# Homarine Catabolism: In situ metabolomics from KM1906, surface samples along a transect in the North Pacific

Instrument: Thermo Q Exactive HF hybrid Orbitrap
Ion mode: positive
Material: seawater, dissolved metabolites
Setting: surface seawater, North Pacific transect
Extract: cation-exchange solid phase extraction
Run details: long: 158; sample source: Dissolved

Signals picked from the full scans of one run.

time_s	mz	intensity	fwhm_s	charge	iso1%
323	409.052	2.8e4	14	-	-
323	144.081	2.6e4	15	-	-
323	103.087	4.3e4	15	-	-
323	66.035	3.7e4	10	-	-
323	517.106	3.6e4	16	-	-
323	106.053	3.3e4	10	-	-
323	166.073	3.3e4	7	-	-
323	96.077	3.1e4	7	-	-
323	75.094	2.7e4	7	-	-
323	132.066	2.2e4	13	-	-
324	378.906	2.8e4	14	-	-
324	432.128	2.6e4	17	-	-
324	113.079	2.4e4	7	-	-
325	336.326	6.4e4	58	-	-
325	98.985	6.3e4	41	-	-
325	602.083	3.0e4	20	-	-
325	79.042	2.7e4	11	-	-
325	347.150	2.5e4	18	-	-
326	98.091	9.5e4	8	-	-
326	144.084	8.9e4	13	-	-
326	104.108	2.8e4	7	-	-
326	123.580	2.1e4	5	-	-
327	207.018	4.2e4	26	-	-
327	193.134	3.0e4	19	-	-
327	248.164	3.0e4	28	-	-
327	126.066	2.5e4	6	-	-
328	192.945	7.8e4	52	-	-
328	93.041	6.1e4	93	-	-
328	216.096	5.0e4	17	-	-
329	215.088	3.3e4	10	-	-
329	84.058	3.3e4	17	-	-
330	313.144	1.0e5	195	-	-
330	240.143	6.6e4	57	-	-
330	288.290	4.0e4	27	-	-
330	184.003	2.5e4	11	-	-
330	172.097	2.4e4	7	-	-
331	93.058	3.6e4	16	-	-
332	200.134	3.9e4	15	-	-
332	536.166	3.2e4	25	-	-
333	138.141	4.2e4	9	-	-
334	424.264	7.2e4	35	-	-
334	319.055	5.3e4	6	-	-
334	115.095	5.0e4	63	-	-
334	98.057	4.7e4	18	-	-
334	107.061	3.0e4	7	-	-
334	148.112	2.7e4	11	-	-
334	98.091	1.2e5	10	-	-
334	105.045	5.3e4	14	-	-
335	141.508	7.4e4	19	-	-
335	140.642	7.3e4	17	-	-
335	137.637	6.2e4	18	-	-
335	138.475	5.1e4	15	-	-
335	91.042	4.5e4	44	-	-
335	139.988	3.8e4	33	-	-
335	172.153	3.2e4	15	-	-
335	79.042	2.9e4	8	-	-
336	78.035	7.1e4	28	-	-
337	223.977	8.2e4	29	-	-
337	234.186	4.5e4	37	-	-
337	236.074	4.1e4	7	-	-
338	251.992	7.2e4	25	-	-
338	225.030	4.3e4	22	-	-
338	256.166	4.1e4	28	-	-
338	536.166	3.6e4	4	-	-
339	256.264	6.5e4	22	-	-
339	93.041	5.7e4	20	-	-
339	216.096	4.6e4	16	-	-
339	384.404	4.1e4	4	-	-
340	178.078	6.0e4	13	-	-
340	84.058	3.9e4	17	-	-
340	217.089	3.9e4	5	-	-
341	148.994	7.0e4	52	-	-
341	82.053	5.1e4	45	-	-
341	96.077	4.5e4	22	-	-
341	420.332	4.4e4	114	-	-
341	392.288	4.0e4	31	-	-
341	156.102	3.5e4	51	-	-
342	138.475	5.3e4	9	-	-
342	228.232	3.5e4	12	-	-
342	174.113	3.5e4	72	-	-
343	195.088	4.5e4	10	-	-
343	93.058	4.0e4	19	-	-
343	160.097	3.8e4	18	-	-
343	170.027	4.8e4	38	-	-
343	199.181	4.7e4	32	-	-
344	196.108	1.2e5	20	-	-
344	166.098	9.7e4	428	-	-
344	125.091	6.7e4	98	-	-
344	277.922	5.4e4	34	-	-
344	708.513	5.3e4	22	-	-
344	187.050	4.9e4	10	-	-
344	79.042	4.5e4	9	-	-
344	164.136	3.4e4	31	-	-
345	492.324	7.8e4	36	-	-
345	192.123	4.2e4	18	-	-
346	95.069	5.0e4	21	-	-
346	436.343	4.7e4	65	-	-
346	404.033	4.4e4	15	-	-
346	106.053	2.9e4	52	-	-
347	216.021	7.1e4	44	-	-
